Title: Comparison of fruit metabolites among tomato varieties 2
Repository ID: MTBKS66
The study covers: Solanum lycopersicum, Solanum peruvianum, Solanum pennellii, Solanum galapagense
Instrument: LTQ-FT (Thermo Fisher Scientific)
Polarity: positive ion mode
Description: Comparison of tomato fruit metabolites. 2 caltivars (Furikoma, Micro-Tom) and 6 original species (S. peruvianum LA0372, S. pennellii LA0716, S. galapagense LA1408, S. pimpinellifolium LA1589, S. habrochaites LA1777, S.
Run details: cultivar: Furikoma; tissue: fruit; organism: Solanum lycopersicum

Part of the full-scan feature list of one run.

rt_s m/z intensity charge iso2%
2669 810.872 4.7e3 - -
2670 610.262 5.1e3 - -
2674 379.035 1.3e4 - -
2675 380.038 1.2e4 - -
2675 612.210 5.2e3 - -
2677 377.047 7.4e3 - -
2677 611.277 6.5e3 - -
2677 609.240 6.5e3 - -
2677 540.957 4.8e3 - -
2678 266.233 2.1e4 - -
2678 379.045 4.9e3 - -
2680 818.920 1.0e4 - -
2680 143.061 7.3e3 - -
2680 1124.644 6.8e3 - -
2681 545.946 7.9e3 - -
2683 1367.862 1.9e4 - -
2685 540.604 1.6e4 - -
2685 811.403 8.8e3 - -
2685 239.212 7.6e3 - -
2686 784.606 1.6e4 - -
2689 742.543 8.6e3 - -
2689 610.263 6.5e3 - -
2691 1120.740 1.1e4 - -
2695 784.559 2.0e4 - -
2695 377.038 1.3e4 - -
2695 345.283 1.0e4 - -
2697 470.359 9.3e3 - -
2698 540.623 6.2e3 - -
2700 1102.782 4.3e3 - -
2703 327.272 1.5e4 - -
2703 810.383 9.3e3 - -
2703 311.996 7.5e3 - -
2703 757.527 6.4e3 - -
2703 377.046 4.3e3 - -
2705 380.029 2.7e4 - -
2705 309.998 1.7e4 - -
2705 540.939 1.3e4 - -
2705 1120.738 1.2e4 - -
2705 695.467 7.6e3 - -
2705 1159.759 7.6e3 - -
2705 239.212 5.6e3 - -
2706 818.418 9.8e3 - -
2706 376.050 7.3e3 - -
2706 609.240 6.9e3 - -
2708 726.365 8.5e3 - -
2711 540.957 5.4e3 - -
2712 1103.713 9.7e3 - -
2714 1367.855 2.4e4 - -
2714 279.160 1.8e4 - -
2714 756.574 1.5e4 - -
2714 380.042 6.5e3 - -
2714 810.440 6.2e3 - -
2717 1101.664 9.2e3 - -
2717 378.020 8.7e3 - -
2717 235.185 5.9e3 - -
2719 377.038 1.4e4 - -
2719 810.887 1.2e4 - -
2719 759.511 6.8e3 - -
2719 469.348 5.7e3 - -
2720 610.306 5.1e3 - -
2722 871.582 6.5e3 - -
2725 540.604 1.4e4 - -
2725 1118.687 8.1e3 - -
2726 309.999 2.0e4 - -
2726 609.240 6.1e3 - -
2726 757.579 5.7e3 - -
2729 380.037 1.5e4 - -
2729 784.558 1.5e4 1 -
2729 236.178 5.3e3 - -
2731 1141.666 1.5e4 - -
2731 915.583 9.6e3 - -
2731 810.385 7.6e3 - -
2731 394.309 7.1e3 - -
2731 1102.663 6.4e3 - -
2732 609.293 3.3e4 - -
2732 810.439 7.4e3 - -
2734 756.523 1.3e4 - -
2735 1133.752 7.1e3 - -
2739 1267.728 7.5e3 - -
2739 811.402 6.6e3 - -
2740 753.537 1.2e4 - -
2740 1103.711 1.1e4 - -
2742 379.035 1.3e4 - -
2742 755.564 1.2e4 - -
2742 758.618 4.4e3 - -
2743 591.489 2.0e4 - -
2743 477.282 1.9e4 - -
2743 934.643 1.2e4 - -
2743 784.607 1.0e4 - -
2743 380.044 6.3e3 - -
2746 307.997 3.7e3 - -
2749 381.037 2.3e4 - -
2749 758.140 6.5e3 - -
2751 770.538 9.0e3 - -
2751 698.490 6.4e3 - -
2752 592.491 8.8e3 - -
2754 477.783 1.4e4 - -
2754 756.585 1.1e4 - -
2754 1118.688 8.8e3 - -
2756 485.267 8.9e3 - -
2757 308.001 2.2e4 - -
2757 381.037 2.0e4 - -
2757 382.030 1.8e4 - -
2757 753.538 1.2e4 - -
2757 810.384 4.9e3 - -
2760 1132.746 1.4e4 - -
2760 593.508 1.1e4 - -
2760 1070.861 8.9e3 - -
2762 917.617 1.3e4 - -
2762 327.272 1.2e4 - -
2762 810.438 7.3e3 - -
2762 760.561 6.8e3 - -
2763 932.609 1.1e4 1 -
2763 787.611 1.0e4 - -
2763 935.083 7.2e3 - -
2763 753.524 6.9e3 - -
2768 309.999 2.3e4 - -
2768 757.543 2.2e4 - -
2768 380.043 7.0e3 - -
2768 540.630 4.8e3 - -
2770 818.417 1.1e4 - -
2770 609.240 8.7e3 - -
2770 378.020 7.2e3 - -
2771 757.580 9.2e3 - -
2771 1101.662 8.2e3 - -
2771 932.662 7.8e3 - -
2771 591.518 6.3e3 - -
2773 380.044 6.2e3 - -
2774 308.001 1.9e4 - -
2774 591.478 8.3e3 - -
2776 1253.548 8.9e3 - -
2776 610.263 7.5e3 - -
2777 338.343 1.3e4 - -
2777 1124.646 7.5e3 - -
2777 730.542 7.3e3 - -
2777 377.046 7.3e3 - -
2779 758.588 3.3e4 - -
2779 380.029 2.7e4 - -
2779 376.023 6.4e3 - -
2780 716.509 2.3e4 - -
2780 266.233 1.9e4 - -
2780 811.402 8.0e3 - -
2782 810.887 1.0e4 - -
2783 611.277 6.1e3 - -
2786 380.041 6.2e3 - -
2788 673.484 9.3e3 - -
2788 311.995 6.3e3 - -
2788 469.347 5.6e3 - -
2788 756.602 4.5e3 - -
2789 758.588 3.0e4 - -
2789 1366.856 2.7e4 - -
2789 345.283 7.3e3 - -
2791 818.417 1.0e4 - -
2791 872.581 9.2e3 - -
2791 470.359 8.1e3 - -
2791 784.554 7.6e3 - -
2792 783.576 8.7e3 - -
2797 540.623 5.5e3 - -
2800 382.030 1.1e4 - -
2802 377.038 1.3e4 - -
2802 1253.546 1.0e4 - -
2802 380.041 7.3e3 - -
2802 540.914 5.5e3 - -
2802 469.348 5.0e3 - -
2802 609.335 4.6e3 - -
2803 308.001 2.1e4 - -
2803 1366.871 1.5e4 - -
2803 609.311 8.2e3 - -
2803 726.364 6.1e3 - -
2805 785.572 7.3e3 - -
2806 818.416 8.8e3 - -
2808 309.999 1.9e4 - -
2808 311.995 7.0e3 - -
2809 382.030 1.3e4 - -
2809 761.583 7.6e3 - -
2812 811.403 6.9e3 - -
2814 1124.725 5.7e3 - -
2815 716.572 6.0e3 - -
2817 378.020 5.6e3 - -
2818 718.534 2.9e4 - -
2818 759.558 2.4e4 - -
2818 541.283 1.9e4 - -
2818 1132.746 8.4e3 - -
2820 309.999 2.2e4 - -
2820 1367.859 2.1e4 1 -
2820 403.234 2.0e4 - -
2820 617.517 1.1e4 - -
2820 610.298 9.4e3 - -
2820 757.577 9.3e3 - -
2820 810.438 8.6e3 2 -
2820 730.542 8.3e3 - -
2820 779.570 7.9e3 - -
2820 541.617 7.8e3 - -
2820 609.161 4.2e3 - -
2821 1139.617 8.8e3 - -
2821 740.542 7.8e3 - -
2823 379.035 1.1e4 - -
2824 756.526 1.4e4 - -
2830 381.037 2.0e4 - -
2830 717.544 1.0e4 - -
